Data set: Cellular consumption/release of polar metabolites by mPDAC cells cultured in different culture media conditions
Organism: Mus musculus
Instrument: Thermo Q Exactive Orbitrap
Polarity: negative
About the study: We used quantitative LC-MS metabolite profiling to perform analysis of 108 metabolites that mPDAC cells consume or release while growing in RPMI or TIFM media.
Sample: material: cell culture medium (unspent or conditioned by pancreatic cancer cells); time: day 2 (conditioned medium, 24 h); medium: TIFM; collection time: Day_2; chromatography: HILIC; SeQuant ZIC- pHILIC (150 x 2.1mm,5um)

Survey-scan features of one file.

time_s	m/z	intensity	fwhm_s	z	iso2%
518	316.984	2.1e4	12	-	-
519	308.998	1.2e5	10	-	-
519	135.946	6.4e4	19	-	-
519	184.970	5.6e4	18	-	-
519	277.966	5.6e4	31	-	-
519	190.074	5.4e4	12	-	-
519	421.002	5.3e4	10	-	-
519	312.901	4.9e4	23	-	-
519	143.036	4.6e4	24	-	-
519	283.032	4.3e4	14	-	-
519	220.938	3.4e4	30	-	-
519	349.122	3.1e4	8	-	-
519	326.144	2.6e4	12	-	-
519	159.042	2.6e4	10	-	-
521	338.007	1.5e5	12	1	15
521	313.011	6.8e4	10	-	-
521	334.994	3.1e4	13	-	-
521	753.661	2.4e4	23	-	-
521	386.975	2.4e4	8	-	-
521	415.985	2.3e4	11	-	-
521	239.025	2.2e4	13	-	-
522	164.040	2.6e5	11	1	-
522	102.057	1.9e5	17	-	-
522	234.924	9.2e4	29	-	-
522	106.070	4.2e4	10	-	-
522	320.898	3.3e4	25	-	-
522	206.952	2.7e4	24	-	-
522	168.053	2.5e4	6	-	-
522	116.960	2.4e4	25	-	-
522	294.891	2.1e4	21	-	-
522	171.053	2.0e4	12	-	-
522	436.861	2.0e4	19	-	-
523	115.034	6.8e4	10	-	-
523	350.863	4.5e4	26	1	-
523	137.942	2.9e4	13	-	-
523	290.896	2.7e4	31	-	-
524	233.926	1.5e5	27	-	-
524	311.904	7.0e4	21	-	-
524	228.934	7.0e4	23	-	-
524	172.953	5.0e4	13	-	-
524	164.985	3.5e4	35	-	-
524	296.085	3.4e4	11	-	-
524	276.024	3.3e4	12	-	-
524	337.901	2.5e4	31	-	-
524	297.920	2.3e4	25	-	-
524	175.956	2.1e4	25	-	-
525	80.917	2.4e5	4	-	-
525	244.096	6.1e4	12	-	-
525	184.074	2.2e4	13	-	-
525	152.004	2.1e4	13	-	-
527	313.934	1.0e5	27	-	-
527	292.894	9.3e4	24	-	-
527	166.015	6.2e4	10	-	-
527	298.916	6.1e4	26	-	-
527	169.851	5.5e4	7	-	-
527	187.094	4.5e4	11	-	-
527	156.945	3.8e4	29	-	-
527	122.026	2.4e4	32	-	-
527	119.010	2.3e4	8	-	-
527	94.993	2.3e4	12	-	-
528	258.984	1.3e5	13	-	-
528	260.982	1.1e5	16	-	-
528	340.989	9.6e4	8	-	-
528	182.033	8.8e4	8	-	-
528	212.053	6.1e4	16	-	-
528	370.872	5.6e4	19	-	-
528	335.052	5.4e4	7	-	-
528	194.942	4.5e4	24	-	-
528	173.083	4.4e4	18	-	-
528	90.972	2.8e4	26	-	-
528	167.853	2.8e4	7	-	-
528	120.013	2.6e4	10	-	-
529	216.020	6.1e4	10	-	-
529	398.876	3.1e4	29	-	-
529	134.974	3.1e4	33	-	-
530	236.006	2.4e5	11	-	-
530	238.004	2.3e5	12	-	-
530	162.962	4.7e4	24	-	-
530	94.994	2.9e4	10	-	-
531	410.840	8.4e4	12	-	-
531	408.842	7.3e4	11	-	-
531	122.969	7.0e4	35	-	-
531	248.947	6.2e4	10	-	-
531	176.819	3.3e4	13	-	-
531	127.898	2.7e4	6	-	-
531	267.020	2.1e4	6	-	-
533	105.001	9.7e4	93	-	-
533	94.985	8.4e4	14	-	-
533	312.854	8.2e4	11	-	-
533	314.851	7.8e4	12	-	-
533	216.782	6.7e4	8	-	-
533	246.949	6.3e4	11	-	-
533	178.817	5.2e4	8	-	-
533	212.788	4.0e4	6	-	-
533	213.786	3.3e4	5	-	-
533	166.995	3.0e4	23	-	-
534	214.785	6.9e4	6	-	-
534	179.020	4.1e4	10	-	-
534	218.780	3.3e4	6	-	-
534	98.026	3.0e4	43	-	-
535	256.881	2.6e5	13	-	-
535	172.832	1.1e5	10	-	-
535	181.073	7.6e4	17	-	-
535	262.998	5.7e4	8	-	-
535	94.972	4.6e4	8	-	-
535	94.991	2.9e4	10	-	-
535	334.980	2.6e4	10	-	-
535	265.005	2.5e4	7	-	-
536	170.835	2.0e5	13	-	-
536	176.906	1.7e5	13	-	-
536	168.838	1.4e5	10	-	-
536	261.000	7.5e4	8	-	-
536	135.032	7.5e4	10	-	-
536	257.821	7.5e4	5	-	-
536	214.997	7.0e4	8	-	-
536	216.994	3.4e4	5	-	-
536	223.070	2.7e4	7	-	-
537	288.995	1.8e5	10	-	-
537	174.908	1.6e5	12	-	-
537	290.993	1.5e5	11	-	-
537	169.835	1.3e5	13	-	-
537	167.838	1.2e5	11	-	-
537	92.929	1.2e5	4	-	-
537	251.065	9.7e4	14	-	-
537	208.950	6.8e4	16	-	-
537	159.846	4.2e4	10	-	-
537	94.986	4.0e4	11	-	-
539	364.892	2.5e5	21	1	49
539	208.926	1.6e5	17	-	-
539	198.081	1.5e5	14	-	-
539	98.964	1.3e5	8	-	-
539	290.908	9.9e4	21	-	-
539	234.058	5.4e4	5	-	-
539	138.876	4.1e4	6	-	-
539	346.882	3.9e4	11	-	-
540	270.900	2.1e5	10	-	-
540	289.911	1.6e5	23	-	-
540	269.903	1.0e5	6	-	-
540	171.833	7.4e4	10	-	-
540	132.901	6.5e4	25	-	-
540	98.827	3.9e4	6	-	-
540	213.930	3.1e4	7	-	-
540	138.045	3.0e4	7	-	-
540	138.052	2.7e4	7	-	-
540	115.994	2.6e4	7	-	-
541	98.964	2.5e5	4	-	-
541	273.103	1.2e5	10	-	-
541	158.035	1.2e5	11	-	-
541	162.844	9.9e4	17	-	-
541	259.057	7.2e4	17	-	-
541	174.830	5.7e4	12	-	-
541	137.893	5.2e4	8	-	-
541	152.888	5.2e4	10	-	-
541	329.155	4.8e4	6	-	-
541	284.052	4.0e4	8	-	-
541	173.091	3.9e4	8	-	-
541	391.021	3.9e4	6	-	-
542	114.032	2.5e5	10	-	-
542	351.060	2.0e5	10	-	-
542	135.896	1.7e5	13	-	-
542	252.069	1.2e5	14	-	-
542	74.962	1.1e5	19	-	-
542	285.048	1.0e5	10	-	-
542	685.195	9.2e4	8	-	-
542	164.841	9.1e4	8	-	-
542	97.005	7.4e4	12	-	-
542	96.996	7.0e4	5	-	-
542	171.068	5.1e4	10	-	-
542	224.228	4.9e4	8	-	-
542	205.875	4.8e4	11	-	-
542	188.414	4.7e4	8	-	-
542	201.115	4.7e4	7	-	-
542	193.817	4.2e4	24	-	-
542	136.087	3.8e4	7	-	-
543	152.885	1.8e5	19	-	-
543	208.947	1.6e5	24	-	-
543	313.043	1.5e5	11	-	-
543	423.940	1.0e5	18	-	-
543	349.020	8.5e4	11	-	-
543	392.886	7.8e4	14	-	-
543	140.011	7.3e4	13	-	-
543	389.892	6.5e4	10	-	-
543	353.057	5.6e4	8	-	-
543	312.354	4.7e4	13	-	-
543	506.353	4.5e4	10	-	-
543	130.846	4.3e4	18	-	-
543	290.916	3.3e4	11	-	-
545	150.888	2.1e5	14	-	-
545	96.983	1.4e5	13	-	-
545	423.928	1.4e5	6	-	-
545	98.960	1.1e5	17	-	-
545	334.956	9.1e4	5	-	-
545	154.882	8.6e4	15	-	-
545	212.841	8.1e4	19	-	-
545	335.905	7.7e4	13	-	-
545	119.036	5.1e4	10	-	-
545	271.315	4.6e4	7	-	-
545	155.913	4.6e4	11	-	-
545	88.770	4.4e4	15	-	-
546	276.934	2.4e5	12	-	-
546	132.887	2.2e5	12	-	-
546	98.958	1.5e5	15	-	-
546	210.844	1.4e5	17	-	-
546	246.059	1.2e5	18	-	-
546	248.046	5.3e4	13	-	-
546	144.137	5.2e4	21	-	-
546	440.875	5.1e4	11	-	-
546	96.133	4.3e4	7	-	-
547	74.941	1.9e5	10	-	-
547	336.901	1.9e5	17	-	-
547	119.987	1.9e5	18	-	-
547	390.889	1.6e5	14	1	-
547	159.473	1.5e5	14	-	-
547	334.915	8.7e4	10	-	-
547	162.539	7.1e4	18	-	-
547	277.933	6.9e4	10	-	-
547	236.930	6.6e4	8	-	-
547	275.938	6.6e4	8	-	-
547	192.244	6.6e4	26	-	-
547	92.471	6.5e4	20	-	-
547	95.034	6.0e4	19	-	-
547	121.034	5.9e4	17	-	-
547	523.386	5.8e4	15	-	-
547	245.160	5.8e4	24	-	-
547	184.704	5.7e4	24	-	-
547	98.981	5.4e4	10	-	-
547	119.312	5.0e4	25	-	-
547	115.603	4.9e4	14	-	-
547	221.007	4.9e4	20	-	-
547	82.637	4.8e4	13	-	-
547	165.602	4.6e4	26	-	-
547	74.843	4.3e4	24	-	-
547	201.636	3.4e4	14	-	-
547	75.478	3.4e4	10	-	-
547	72.391	3.1e4	14	-	-
548	258.923	2.3e5	12	-	-
548	162.840	1.3e5	17	-	-
548	121.984	1.1e5	10	-	-
548	865.166	8.6e4	14	-	-
548	356.918	7.3e4	6	-	-
548	88.005	7.1e4	31	-	-
548	469.737	6.3e4	23	-	-
548	128.692	5.8e4	18	-	-
548	340.994	5.7e4	12	-	-
548	168.751	5.1e4	30	-	-
548	329.088	4.6e4	18	-	-
548	88.799	4.3e4	25	-	-
548	81.553	3.9e4	14	-	-
548	85.196	3.9e4	11	-	-
549	96.984	1.5e5	20	-	-
549	268.803	1.4e5	15	-	-
549	251.947	1.2e5	10	-	-
549	85.013	1.2e5	53	-	-
549	159.470	1.2e5	14	-	-
549	197.960	9.4e4	15	-	-
549	380.908	8.6e4	5	-	-
549	242.963	7.5e4	13	-	-
549	434.896	7.2e4	12	-	-
549	266.806	7.0e4	14	-	-
549	157.909	5.3e4	6	-	-
549	464.237	5.1e4	18	-	-
549	80.976	4.8e4	8	-	-
549	85.206	4.3e4	6	-	-
551	134.866	2.3e5	25	-	-
551	136.864	1.2e5	26	-	-
551	234.933	1.2e5	12	-	-
551	208.847	1.0e5	18	-	-
551	637.868	1.0e5	11	-	-
551	337.901	7.9e4	12	-	-
551	201.804	7.8e4	25	-	-
551	257.927	7.5e4	13	-	-
551	350.362	7.1e4	26	-	-
551	129.894	6.7e4	8	-	-
551	232.614	6.1e4	15	-	-
551	586.765	6.1e4	23	-	-
551	165.042	5.3e4	10	-	-
551	211.733	4.4e4	28	-	-
551	237.872	3.9e4	27	-	-
551	164.985	3.9e4	15	-	-
551	150.204	3.7e4	15	-	-
551	80.141	3.7e4	9	-	-
552	270.800	1.1e5	14	-	-
552	118.953	9.1e4	24	-	-
552	523.373	8.0e4	19	-	-
552	159.532	7.8e4	20	-	-
552	294.400	7.3e4	24	-	-
552	159.413	6.3e4	15	-	-
552	384.522	6.0e4	24	-	-
552	158.589	5.2e4	19	-	-
552	197.528	5.1e4	21	-	-
552	411.499	5.0e4	14	-	-
552	149.316	4.5e4	18	-	-
552	79.106	4.5e4	17	-	-
552	85.250	4.3e4	21	-	-
552	85.201	4.2e4	13	-	-
552	74.216	4.0e4	10	-	-
552	86.409	3.9e4	21	-	-
552	71.795	3.4e4	28	-	-
552	74.531	2.9e4	20	-	-
552	74.241	2.7e4	14	-	-
553	325.029	2.1e5	7	-	-
553	98.978	1.4e5	15	-	-
553	273.103	1.4e5	7	-	-
553	98.956	1.2e5	15	-	-
553	553.741	9.5e4	7	-	-
553	131.958	9.3e4	9	-	-
553	152.873	7.7e4	17	-	-
553	662.410	6.0e4	11	-	-
553	250.851	5.7e4	25	-	-
553	256.742	5.3e4	6	-	-
553	367.030	5.1e4	9	-	-
553	224.245	5.0e4	6	-	-
553	395.752	5.0e4	14	-	-
553	136.087	4.9e4	12	-	-
553	89.206	4.7e4	19	-	-
553	146.693	4.7e4	25	-	-
553	264.923	4.5e4	24	-	-
553	78.090	4.3e4	23	-	-
553	90.019	4.3e4	11	-	-
553	436.948	3.8e4	9	-	-
553	90.031	3.4e4	21	-	-
554	318.013	1.6e5	6	-	-
554	160.843	1.3e5	19	-	-
554	269.129	1.1e5	7	-	-
554	396.987	9.8e4	6	-	-
554	98.972	9.6e4	6	-	-
554	96.946	9.2e4	7	-	-
554	216.295	6.8e4	19	-	-
554	234.058	6.7e4	13	-	-
554	137.893	6.1e4	11	-	-
554	327.026	5.6e4	7	-	-
554	360.120	5.5e4	9	-	-
554	109.795	4.9e4	11	-	-
554	252.886	4.8e4	8	-	-
554	94.773	4.7e4	15	-	-
554	97.989	4.4e4	24	-	-
554	189.079	4.4e4	12	-	-
554	152.923	4.3e4	26	-	-
554	113.226	4.2e4	11	-	-
554	176.458	4.0e4	21	-	-
554	87.592	3.7e4	7	-	-
554	74.233	3.3e4	13	-	-
555	76.971	2.5e5	17	-	-
555	252.102	1.3e5	6	-	-
555	166.027	1.2e5	9	-	-
555	150.891	1.2e5	30	-	-
555	220.015	8.7e4	13	-	-
555	282.036	8.5e4	6	-	-
555	80.917	6.9e4	7	-	-
555	254.884	6.5e4	5	-	-
555	152.888	6.5e4	9	-	-
555	159.416	6.2e4	13	-	-
555	293.178	6.2e4	4	-	-
555	78.920	4.3e4	7	-	-
555	411.492	4.1e4	6	-	-
555	301.904	3.9e4	15	-	-
556	135.069	2.2e5	15	-	-
556	222.049	2.2e5	12	-	-
556	194.908	2.1e5	11	-	-
556	258.984	2.0e5	9	-	-
556	172.832	1.4e5	9	-	-
556	168.838	1.3e5	8	-	-
556	159.476	7.6e4	14	-	-
556	271.321	6.2e4	26	-	-
556	753.658	6.2e4	6	-	-
558	260.982	1.6e5	12	-	-
558	395.099	9.4e4	13	-	-
558	299.033	6.4e4	9	-	-
558	397.096	5.1e4	9	-	-
558	184.063	4.4e4	34	-	-
558	166.995	3.2e4	24	-	-
558	217.001	2.6e4	8	-	-
559	215.026	2.2e5	18	-	-
559	293.012	2.2e5	12	-	-
559	71.014	8.3e4	6	-	-
559	255.824	5.8e4	5	-	-
559	99.418	2.7e4	14	-	-
560	295.009	1.0e5	11	-	-
560	96.986	8.7e4	34	-	-
560	401.120	6.4e4	11	-	-
560	104.003	2.9e4	8	-	-
560	85.209	2.5e4	19	-	-
561	182.086	1.6e5	17	-	-
561	304.062	6.2e4	11	-	-
561	176.011	5.1e4	7	-	-
561	188.416	4.0e4	9	-	-
562	74.025	2.5e5	9	-	-
562	190.040	1.2e5	11	-	-
562	212.023	7.8e4	11	-	-
562	192.038	4.4e4	9	-	-
562	196.061	3.2e4	13	-	-
562	72.010	2.5e4	12	-	-
563	328.030	7.4e4	9	-	-
563	292.018	5.4e4	11	-	-
563	553.703	4.2e4	6	-	-
563	176.046	4.0e4	8	-	-
563	85.202	2.4e4	25	-	-
563	72.690	2.1e4	5	-	-
565	135.032	8.6e4	90	-	-
565	294.072	6.3e4	15	-	-
